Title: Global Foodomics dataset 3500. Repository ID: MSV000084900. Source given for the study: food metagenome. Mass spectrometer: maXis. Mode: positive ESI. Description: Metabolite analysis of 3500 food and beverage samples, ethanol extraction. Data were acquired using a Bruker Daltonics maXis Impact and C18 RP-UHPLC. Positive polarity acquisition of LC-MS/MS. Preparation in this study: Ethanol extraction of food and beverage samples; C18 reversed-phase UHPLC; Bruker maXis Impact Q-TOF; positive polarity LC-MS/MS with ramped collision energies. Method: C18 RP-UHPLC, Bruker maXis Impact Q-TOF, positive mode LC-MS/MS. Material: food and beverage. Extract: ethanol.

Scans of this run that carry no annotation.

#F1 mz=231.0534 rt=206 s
# m/z int
81.0355 0.060
82.0426 0.412
85.0132 0.033
113.0069 0.522
114.0149 0.038
115.0217 0.045
128.9845 0.108
146.9946 1.000
147.9982 0.054
148.9926 0.073

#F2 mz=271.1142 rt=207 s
# m/z int
94.0670 0.348
120.0449 0.302
125.0722 0.305
126.0805 0.120
137.0730 1.000
138.0558 0.213
138.0778 0.126
155.0836 0.305
156.0912 0.340
271.1148 0.260

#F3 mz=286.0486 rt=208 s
# m/z int
93.0331 0.243
115.0226 1.000
116.0269 0.072
123.0394 0.101
124.0511 0.404
135.0465 0.063
139.0539 0.058
162.0213 0.112
187.9951 0.063
201.0583 0.131

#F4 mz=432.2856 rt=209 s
# m/z int
87.0461 0.047
89.0609 0.957
90.0629 0.049
133.0874 1.000
134.0923 0.100
177.1140 0.374
221.1438 0.098
415.2555 0.163
416.2649 0.050
429.2173 0.041

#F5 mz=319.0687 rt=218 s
# m/z int
123.0448 0.036
139.0384 1.000
140.0419 0.039
153.0556 0.030
154.0621 0.357
157.0482 0.031
189.0053 0.055

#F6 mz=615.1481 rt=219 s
# m/z int
139.0384 0.365
153.0538 0.220
154.0621 1.000
155.0675 0.071
189.0038 0.188
319.0690 0.757
320.0720 0.130
321.0652 0.073

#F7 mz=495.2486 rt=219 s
# m/z int
154.0631 0.079
189.0038 0.048
437.2431 0.137
493.2352 0.503
495.2454 1.000

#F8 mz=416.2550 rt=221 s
# m/z int
73.0302 0.605
74.0338 0.072
89.0615 0.940
133.0886 1.000
177.1153 0.463
221.1447 0.076
327.2065 0.076
371.2321 0.211
399.2295 0.141

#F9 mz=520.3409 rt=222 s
# m/z int
87.0460 0.044
89.0620 0.496
133.0880 1.000
134.0915 0.089
177.1143 0.408
178.1181 0.053
221.1437 0.079
459.2849 0.058
503.3130 0.238
504.3235 0.053

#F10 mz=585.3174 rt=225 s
# m/z int
155.0727 0.030
541.2463 0.026
567.3047 0.210
568.3127 0.053
583.2775 0.067
585.3183 1.000

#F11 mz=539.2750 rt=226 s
# m/z int
321.0320 0.038
481.2639 0.108
536.2762 0.078
537.2540 0.132
539.2770 1.000

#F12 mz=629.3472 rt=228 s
# m/z int
585.2861 0.042
611.3358 0.138
612.3378 0.024
626.2811 0.028
627.2756 0.016
629.3446 1.000

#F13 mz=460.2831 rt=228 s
# m/z int
73.0306 0.544
87.0464 0.063
89.0612 0.602
133.0882 1.000
134.0901 0.103
177.1160 0.335
205.1078 0.129
415.2606 0.216
419.2325 0.126
443.2572 0.126

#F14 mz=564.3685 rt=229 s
# m/z int
87.0465 0.057
89.0615 0.478
131.0728 0.043
133.0883 1.000
134.0933 0.063
177.1147 0.418
221.1417 0.102
547.3423 0.203
548.3472 0.055
564.3682 0.055

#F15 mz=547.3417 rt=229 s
# m/z int
87.0471 0.112
89.0615 0.685
90.0664 0.054
133.0886 1.000
134.0915 0.128
177.1149 0.270

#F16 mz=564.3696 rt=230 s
# m/z int
89.0609 0.543
103.0415 0.127
133.0879 1.000
177.1153 0.596
265.1459 0.204
321.0341 0.089
547.3382 0.336

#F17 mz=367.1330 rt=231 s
# m/z int
122.0724 0.180
123.0807 0.113
143.9923 0.041
199.1028 0.068
200.1086 1.000
201.1155 0.172
202.1237 0.087
233.0896 0.399
245.0350 0.047
266.0743 0.206

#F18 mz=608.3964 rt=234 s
# m/z int
87.0466 0.075
89.0617 0.456
131.0721 0.067
133.0884 1.000
134.0907 0.072
177.1155 0.486
221.1427 0.113
591.3693 0.264
592.3757 0.080
608.3929 0.124

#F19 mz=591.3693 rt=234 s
# m/z int
87.0463 0.058
89.0618 0.591
133.0885 1.000
134.0938 0.074
175.0999 0.035
177.1148 0.357
221.1432 0.047
265.1668 0.033

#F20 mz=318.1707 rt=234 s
# m/z int
87.0494 0.317
145.0185 0.353
149.0169 0.258
188.9651 0.274
207.0554 0.248
233.0713 0.369
251.0876 0.412
277.1022 0.461
315.6612 1.000

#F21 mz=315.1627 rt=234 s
# m/z int
149.0620 0.424
161.0696 0.218
163.0323 0.215
183.0820 0.221
207.0584 0.518
233.0754 0.193
251.0840 0.562
277.1016 0.442
293.1489 0.328
315.1617 1.000

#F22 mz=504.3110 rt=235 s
# m/z int
73.0308 0.445
89.0617 0.473
133.0876 1.000
161.0836 0.078
177.1155 0.270
205.1116 0.188
459.2903 0.164
463.2559 0.107
487.2851 0.082
504.3104 0.069

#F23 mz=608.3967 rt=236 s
# m/z int
87.0474 0.127
89.0617 0.538
103.0415 0.264
123.0558 0.108
131.0719 0.139
133.0891 1.000
175.0994 0.188
177.1157 0.483
591.3639 0.114
592.3678 0.113

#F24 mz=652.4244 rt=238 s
# m/z int
89.0622 0.385
131.0738 0.054
133.0886 1.000
134.0924 0.076
175.0997 0.049
177.1161 0.401
221.1430 0.094
635.3967 0.258
636.4013 0.102
652.4228 0.137

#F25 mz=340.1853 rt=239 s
# m/z int
89.0596 0.314
133.0874 0.291
163.0278 0.251
181.0421 0.338
196.0898 0.243
207.0594 0.417
251.0883 0.466
277.1011 0.263
337.6790 1.000
340.1821 0.676

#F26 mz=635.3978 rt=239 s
# m/z int
87.0472 0.107
89.0626 0.597
131.0732 0.060
133.0882 1.000
134.0900 0.067
155.0757 0.086
175.1026 0.073
177.1168 0.329
243.0930 0.114

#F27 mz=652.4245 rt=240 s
# m/z int
87.0477 0.113
89.0610 0.347
103.0429 0.188
123.0591 0.146
133.0879 1.000
177.1159 0.382
221.1519 0.088
243.0944 0.113
353.0429 0.154
559.1391 0.087

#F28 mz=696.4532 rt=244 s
# m/z int
89.0620 0.369
90.0677 0.053
133.0889 1.000
134.0924 0.073
175.0999 0.069
177.1178 0.345
221.1441 0.055
679.4288 0.190
680.4346 0.086
696.4512 0.205

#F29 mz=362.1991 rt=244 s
# m/z int
89.0630 0.422
115.0245 0.603
161.0640 0.242
229.1071 1.000
251.0881 0.239
252.0833 0.251
362.1978 0.596

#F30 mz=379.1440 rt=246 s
# m/z int
89.0629 0.860
133.0894 1.000
183.1530 0.771
196.0904 0.430
207.0587 0.395
229.1053 0.539
251.0855 0.727
262.1313 0.474
277.1048 0.790
359.1925 0.881

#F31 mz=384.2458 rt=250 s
# m/z int
58.0453 0.291
73.0306 0.315
80.0577 0.198
87.0470 0.225
89.0622 1.000
102.0699 0.250
111.0749 0.085
124.0827 0.194
133.0891 0.953
177.1154 0.230

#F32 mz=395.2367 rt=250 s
# m/z int
73.0323 0.069
87.0476 0.084
89.0626 0.924
102.0702 0.108
124.0832 0.121
133.0892 1.000
134.0932 0.090
144.0815 0.103
166.0940 0.076
177.1155 0.440

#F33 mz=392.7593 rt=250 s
# m/z int
58.0459 0.117
73.0303 0.089
87.0468 0.109
89.0625 1.000
102.0710 0.158
124.0835 0.184
133.0891 0.706
144.0832 0.100
177.1169 0.233
221.1399 0.083

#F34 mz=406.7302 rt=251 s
# m/z int
87.0468 0.060
89.0623 0.271
133.0894 0.251
134.0948 0.089
177.1168 0.211
221.1453 0.078
403.7251 0.109
404.2199 0.178
405.2122 0.072
406.7279 1.000

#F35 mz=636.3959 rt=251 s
# m/z int
73.0312 0.383
89.0622 0.478
133.0898 1.000
161.0849 0.156
177.1167 0.440
205.1120 0.380
249.1397 0.091
591.3793 0.131
619.3701 0.221
636.3962 0.240

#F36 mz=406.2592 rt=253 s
# m/z int
58.0460 0.173
73.0315 0.208
80.0569 0.214
89.0629 1.000
90.0673 0.065
102.0702 0.340
124.0831 0.240
133.0899 0.543
134.0934 0.087
177.1145 0.143

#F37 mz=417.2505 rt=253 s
# m/z int
73.0314 0.113
87.0479 0.094
89.0626 0.775
102.0708 0.156
124.0828 0.066
133.0893 1.000
134.0936 0.063
144.0796 0.134
177.1169 0.344
221.1456 0.089

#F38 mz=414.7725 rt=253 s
# m/z int
73.0307 0.117
80.0570 0.066
87.0467 0.080
89.0630 0.607
102.0700 0.171
111.0757 0.070
124.0810 0.076
133.0894 1.000
144.0808 0.098
177.1166 0.341

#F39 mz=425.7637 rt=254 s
# m/z int
89.0623 0.557
133.0891 1.000
144.0799 0.250
177.1175 0.419
218.1051 0.163
240.1179 0.211
251.0880 0.209
277.1038 0.235
403.2193 0.296
403.7189 0.172

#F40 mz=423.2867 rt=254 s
# m/z int
89.0628 0.750
133.0897 1.000
144.0807 0.279
177.1165 0.531
207.0595 0.201
218.1055 0.222
240.1173 0.223
251.0856 0.267
277.1032 0.358
403.2203 0.328

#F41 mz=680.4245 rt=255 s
# m/z int
73.0313 0.316
89.0625 0.375
133.0894 1.000
161.0851 0.125
177.1169 0.463
205.1129 0.387
221.1441 0.094
663.3986 0.234
664.4007 0.090
680.4232 0.408

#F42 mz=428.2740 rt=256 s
# m/z int
73.0315 0.207
80.0579 0.185
87.0479 0.125
89.0625 1.000
102.0704 0.365
107.0749 0.091
124.0818 0.222
133.0894 0.832
146.0952 0.103
177.1171 0.225

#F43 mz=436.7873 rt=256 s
# m/z int
80.0575 0.141
87.0472 0.086
89.0625 0.830
102.0712 0.151
124.0845 0.185
133.0892 1.000
144.0796 0.066
177.1156 0.411
221.1456 0.066
435.2316 0.073

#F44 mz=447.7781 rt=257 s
# m/z int
89.0626 0.747
133.0900 1.000
144.0796 0.338
166.0942 0.204
177.1172 0.512
240.1195 0.135
251.0861 0.182
277.1048 0.127
425.2315 0.256
445.2136 0.243

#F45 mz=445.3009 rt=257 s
# m/z int
89.0624 0.773
133.0899 1.000
144.0800 0.212
177.1171 0.517
196.0916 0.172
218.1066 0.164
233.0733 0.134
251.0856 0.146
333.0867 0.157
425.2284 0.191

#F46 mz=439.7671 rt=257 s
# m/z int
73.0318 0.091
87.0463 0.084
89.0623 0.857
102.0703 0.111
123.0601 0.141
131.0767 0.094
133.0897 1.000
144.0814 0.166
177.1174 0.406
221.1451 0.145

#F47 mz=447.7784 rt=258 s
# m/z int
80.0590 0.176
89.0625 0.390
102.0704 0.251
124.0825 0.144
133.0899 1.000
177.1184 0.315
196.0802 0.114
240.1177 0.136
333.0876 0.138
445.2207 0.361

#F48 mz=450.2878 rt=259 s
# m/z int
58.0459 0.107
73.0310 0.184
80.0573 0.189
87.0467 0.107
89.0627 0.933
102.0708 0.324
124.0835 0.294
133.0896 1.000
146.0973 0.141
177.1171 0.246

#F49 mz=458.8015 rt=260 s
# m/z int
87.0482 0.079
89.0628 0.634
102.0709 0.218
124.0846 0.217
133.0897 1.000
144.0814 0.096
146.0988 0.064
155.1043 0.066
177.1165 0.329
221.1439 0.061

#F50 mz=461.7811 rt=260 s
# m/z int
73.0321 0.096
80.0576 0.083
87.0471 0.069
89.0631 0.651
102.0710 0.086
124.0840 0.076
133.0894 1.000
144.0798 0.119
177.1177 0.435
221.1441 0.117

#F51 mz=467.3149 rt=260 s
# m/z int
89.0631 0.831
102.0704 0.134
133.0891 1.000
144.0791 0.249
155.1051 0.117
166.0965 0.188
177.1172 0.537
251.0887 0.138
277.1013 0.137
447.2454 0.253

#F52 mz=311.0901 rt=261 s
# m/z int
92.0524 0.175
108.0476 0.334
154.0650 0.110
155.0737 0.093
156.0160 0.399
156.0815 1.000
157.0842 0.070
218.0293 0.088
245.1104 0.134
311.0899 0.234

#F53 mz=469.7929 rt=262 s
# m/z int
58.0461 0.062
73.0320 0.157
80.0571 0.170
87.0471 0.161
89.0633 0.682
102.0706 0.371
124.0841 0.187
133.0897 1.000
155.1044 0.125
177.1188 0.340

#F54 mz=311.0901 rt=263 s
# m/z int
92.0528 0.186
108.0479 0.368
154.0657 0.104
155.0735 0.068
156.0160 0.367
156.0814 1.000
173.0627 0.073
218.0288 0.068
245.1104 0.105
311.0900 0.167

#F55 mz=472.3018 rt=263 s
# m/z int
73.0319 0.201
80.0577 0.173
87.0459 0.142
89.0628 0.893
102.0705 0.380
124.0842 0.255
133.0898 1.000
146.0977 0.098
155.1037 0.091
177.1174 0.183

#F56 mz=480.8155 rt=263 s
# m/z int
87.0475 0.082
89.0629 0.607
102.0705 0.168
124.0846 0.137
133.0901 1.000
144.0807 0.123
146.0985 0.073
155.1042 0.082
166.0937 0.079
177.1176 0.302

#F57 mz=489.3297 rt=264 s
# m/z int
87.0475 0.149
89.0628 0.542
102.0708 0.176
103.0421 0.154
133.0895 1.000
144.0829 0.370
166.0947 0.134
177.1168 0.478
218.1055 0.144
469.2634 0.123

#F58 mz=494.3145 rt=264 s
# m/z int
80.0573 0.098
89.0626 0.592
102.0710 0.204
124.0832 0.154
133.0899 1.000
146.0968 0.088
155.1038 0.105
177.1191 0.258
491.2751 0.103
491.7791 0.091

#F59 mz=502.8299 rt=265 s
# m/z int
89.0628 0.615
102.0702 0.186
124.0850 0.167
133.0901 1.000
144.0805 0.127
146.0990 0.082
155.1044 0.094
177.1176 0.395
221.1449 0.090
501.2756 0.202

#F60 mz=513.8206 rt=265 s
# m/z int
89.0630 0.565
102.0715 0.103
124.0848 0.112
133.0899 1.000
144.0813 0.292
166.0955 0.182
177.1174 0.503
188.1109 0.087
221.1453 0.164
491.2801 0.095

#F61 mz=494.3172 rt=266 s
# m/z int
73.0306 0.180
80.0580 0.223
87.0472 0.162
89.0629 0.688
102.0708 0.266
111.0774 0.100
124.0840 0.371
133.0897 1.000
146.0967 0.117
177.1178 0.259

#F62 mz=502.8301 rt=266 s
# m/z int
87.0479 0.100
89.0627 0.713
102.0703 0.087
124.0850 0.136
133.0904 1.000
144.0809 0.191
155.1031 0.079
166.0974 0.114
177.1173 0.356
221.1457 0.082

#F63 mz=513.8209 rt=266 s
# m/z int
87.0478 0.121
89.0631 0.497
102.0718 0.106
124.0844 0.194
131.0737 0.096
133.0898 1.000
144.0822 0.260
146.0997 0.068
177.1180 0.347
221.1461 0.086

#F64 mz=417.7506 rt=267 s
# m/z int
73.0317 0.459
89.0636 0.668
133.0910 0.857
152.0651 0.709
161.0699 0.639
174.0788 1.000
177.1202 0.428
196.0914 0.923
218.1064 0.694
240.1205 0.380

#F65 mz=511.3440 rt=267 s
# m/z int
73.0310 0.099
87.0483 0.141
89.0630 0.644
102.0708 0.182
103.0423 0.195
124.0870 0.334
133.0907 1.000
144.0828 0.209
155.1016 0.107
177.1176 0.428

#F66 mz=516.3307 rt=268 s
# m/z int
58.0458 0.067
73.0313 0.135
80.0573 0.161
87.0475 0.087
89.0630 0.704
102.0710 0.321
124.0841 0.278
133.0903 1.000
146.0980 0.092
177.1177 0.252

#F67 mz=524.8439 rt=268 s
# m/z int
89.0630 0.605
102.0712 0.140
124.0851 0.174
131.0750 0.084
133.0901 1.000
144.0808 0.181
166.0951 0.093
177.1176 0.442
221.1439 0.123
523.2889 0.158

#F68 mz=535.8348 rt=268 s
# m/z int
89.0633 0.454
102.0711 0.088
124.0849 0.114
133.0900 1.000
134.0945 0.063
144.0809 0.310
166.0954 0.259
177.1176 0.500
188.1099 0.092
221.1447 0.177

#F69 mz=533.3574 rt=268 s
# m/z int
89.0629 0.637
102.0710 0.169
124.0851 0.117
133.0902 1.000
134.0947 0.069
144.0816 0.378
166.0954 0.136
177.1172 0.520
188.1084 0.092
221.1441 0.200

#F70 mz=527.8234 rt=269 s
# m/z int
87.0472 0.078
89.0627 0.553
102.0722 0.183
124.0845 0.091
131.0758 0.085
133.0902 1.000
144.0821 0.211
166.0940 0.086
177.1180 0.420
221.1441 0.129

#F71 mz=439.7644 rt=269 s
# m/z int
73.0315 0.588
89.0632 0.664
133.0908 0.771
139.0568 0.351
152.0644 0.319
161.0708 0.439
174.0782 0.954
196.0920 1.000
218.1058 0.397
240.1194 0.336

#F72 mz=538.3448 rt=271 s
# m/z int
73.0315 0.146
80.0574 0.142
87.0480 0.130
89.0632 0.802
102.0716 0.340
124.0844 0.376
133.0902 1.000
146.0980 0.113
155.1045 0.100
177.1182 0.344

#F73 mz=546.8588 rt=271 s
# m/z int
87.0472 0.122
89.0632 0.581
102.0718 0.242
124.0845 0.142
133.0905 1.000
144.0806 0.132
155.1049 0.168
177.1189 0.522
221.1444 0.110
545.3051 0.125

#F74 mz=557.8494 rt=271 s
# m/z int
89.0629 0.422
102.0710 0.174
124.0850 0.177
133.0906 1.000
144.0816 0.182
146.0981 0.108
155.1044 0.100
166.0960 0.156
177.1176 0.442
221.1464 0.138

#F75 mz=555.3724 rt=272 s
# m/z int
89.0629 0.852
102.0718 0.276
103.0432 0.124
124.0848 0.259
131.0744 0.131
133.0900 1.000
144.0814 0.284
146.0991 0.135
166.0967 0.181
177.1182 0.579

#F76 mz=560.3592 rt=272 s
# m/z int
73.0321 0.081
80.0579 0.144
89.0631 0.741
102.0713 0.409
124.0848 0.327
133.0903 1.000
134.0947 0.075
146.0985 0.107
155.1038 0.100
177.1190 0.329

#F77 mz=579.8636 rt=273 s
# m/z int
89.0634 0.628
102.0718 0.094
124.0844 0.075
133.0905 1.000
144.0820 0.484
155.1046 0.086
166.0947 0.301
177.1184 0.521
188.1096 0.113
221.1451 0.163

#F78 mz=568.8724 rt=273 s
# m/z int
89.0632 0.548
102.0714 0.163
124.0846 0.166
133.0899 1.000
144.0823 0.181
166.0959 0.109
177.1185 0.452
184.0797 0.418
221.1450 0.116
567.3166 0.141

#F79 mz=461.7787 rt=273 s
# m/z int
73.0309 0.732
89.0628 0.579
133.0905 0.759
139.0570 0.390
152.0655 0.569
161.0691 0.590
174.0770 0.789
177.1183 0.467
196.0923 1.000
218.1072 0.562

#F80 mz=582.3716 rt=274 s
# m/z int
73.0316 0.070
80.0580 0.124
87.0469 0.073
89.0634 0.521
102.0711 0.260
124.0848 0.278
133.0900 1.000
146.0983 0.138
155.1047 0.150
177.1183 0.329

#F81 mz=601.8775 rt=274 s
# m/z int
89.0630 0.455
102.0717 0.088
124.0845 0.085
133.0903 1.000
134.0945 0.076
144.0818 0.395
166.0955 0.263
177.1179 0.511
188.1102 0.165
221.1455 0.167

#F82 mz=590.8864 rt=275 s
# m/z int
89.0631 0.479
102.0708 0.114
124.0842 0.170
133.0902 1.000
144.0816 0.202
155.1049 0.104
166.0961 0.134
177.1183 0.440
221.1452 0.130
589.3321 0.175

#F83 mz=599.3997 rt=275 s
# m/z int
89.0632 0.473
102.0712 0.093
124.0851 0.090
133.0900 1.000
144.0823 0.403
155.1036 0.113
166.0969 0.317
177.1183 0.555
188.1099 0.109
221.1461 0.184

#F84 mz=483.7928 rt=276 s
# m/z int
73.0321 0.650
89.0632 0.724
133.0900 1.000
144.0831 0.291
161.0706 0.294
174.0787 0.653
177.1190 0.468
196.0934 0.600
218.1061 0.245
240.1196 0.314

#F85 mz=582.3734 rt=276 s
# m/z int
80.0583 0.150
87.0478 0.185
89.0636 0.479
102.0712 0.314
123.0596 0.135
124.0843 0.372
133.0906 1.000
146.1008 0.118
177.1184 0.323
184.0812 0.163

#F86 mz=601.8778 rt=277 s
# m/z int
80.0587 0.098
87.0477 0.075
89.0633 0.538
102.0716 0.348
111.0770 0.063
124.0848 0.318
133.0902 1.000
146.0986 0.129
155.1039 0.132
177.1185 0.355

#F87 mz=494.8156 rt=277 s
# m/z int
73.0317 0.707
80.0584 0.107
89.0632 0.744
102.0713 0.154
124.0832 0.127
133.0902 1.000
144.0809 0.118
161.0859 0.134
177.1179 0.362
205.1132 0.179

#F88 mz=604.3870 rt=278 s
# m/z int
80.0574 0.103
87.0482 0.074
89.0632 0.537
102.0708 0.268
124.0853 0.360
133.0908 1.000
146.0991 0.123
155.1028 0.116
177.1188 0.300
221.1467 0.089

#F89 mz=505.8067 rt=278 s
# m/z int
73.0318 0.478
89.0633 0.549
133.0908 1.000
144.0821 0.250
174.0788 0.366
177.1188 0.620
196.0934 0.462
205.1145 0.301
218.1054 0.380
240.1197 0.181

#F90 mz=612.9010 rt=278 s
# m/z int
87.0494 0.119
89.0641 0.512
102.0700 0.220
103.0432 0.140
124.0845 0.200
133.0912 1.000
144.0811 0.236
146.1009 0.161
166.0963 0.159
177.1177 0.667

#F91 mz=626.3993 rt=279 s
# m/z int
80.0576 0.121
89.0629 0.477
102.0712 0.289
124.0849 0.284
133.0900 1.000
146.0998 0.117
155.1035 0.150
177.1180 0.380
623.0505 0.325
624.0595 0.097

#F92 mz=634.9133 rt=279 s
# m/z int
87.0475 0.083
89.0630 0.477
102.0707 0.137
124.0847 0.168
133.0901 1.000
144.0812 0.162
155.1039 0.135
177.1176 0.450
221.1452 0.139
633.3587 0.113

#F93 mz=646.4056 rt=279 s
# m/z int
89.0629 0.479
102.0714 0.158
124.0849 0.195
133.0902 1.000
144.0819 0.223
155.1038 0.111
166.0954 0.180
177.1176 0.503
188.1106 0.102
221.1449 0.148

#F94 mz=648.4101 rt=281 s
# m/z int
80.0575 0.125
87.0473 0.125
89.0629 0.566
102.0705 0.297
124.0834 0.321
133.0892 1.000
146.0983 0.101
155.1033 0.156
177.1170 0.357
221.1458 0.074

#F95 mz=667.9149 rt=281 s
# m/z int
89.0626 0.394
102.0704 0.104
124.0838 0.099
133.0893 1.000
144.0806 0.457
155.1046 0.132
166.0945 0.278
177.1169 0.596
188.1078 0.168
221.1440 0.180

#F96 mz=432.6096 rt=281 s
# m/z int
58.0456 0.093
73.0314 0.219
80.0577 0.287
87.0466 0.113
89.0625 1.000
102.0705 0.165
124.0843 0.257
133.0893 0.687
134.0924 0.094
177.1147 0.256

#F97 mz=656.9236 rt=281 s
# m/z int
89.0626 0.377
102.0714 0.138
124.0827 0.162
133.0894 1.000
144.0806 0.136
146.0982 0.114
155.1041 0.154
177.1174 0.509
221.1446 0.130
655.3673 0.145

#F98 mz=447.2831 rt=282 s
# m/z int
58.0461 0.194
73.0311 0.310
80.0573 0.215
87.0472 0.177
89.0619 1.000
102.0702 0.415
124.0826 0.325
133.0886 0.919
144.0806 0.079
177.1151 0.210

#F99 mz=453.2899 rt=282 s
# m/z int
73.0315 0.134
80.0568 0.168
87.0466 0.117
89.0623 0.801
102.0698 0.322
124.0840 0.409
133.0883 1.000
146.0974 0.117
177.1152 0.471
437.2449 0.109

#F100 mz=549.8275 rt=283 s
# m/z int
73.0307 0.642
89.0623 0.742
102.0709 0.215
133.0895 1.000
144.0794 0.299
174.0757 0.234
177.1152 0.587
196.0894 0.308
205.1124 0.292
218.1046 0.265
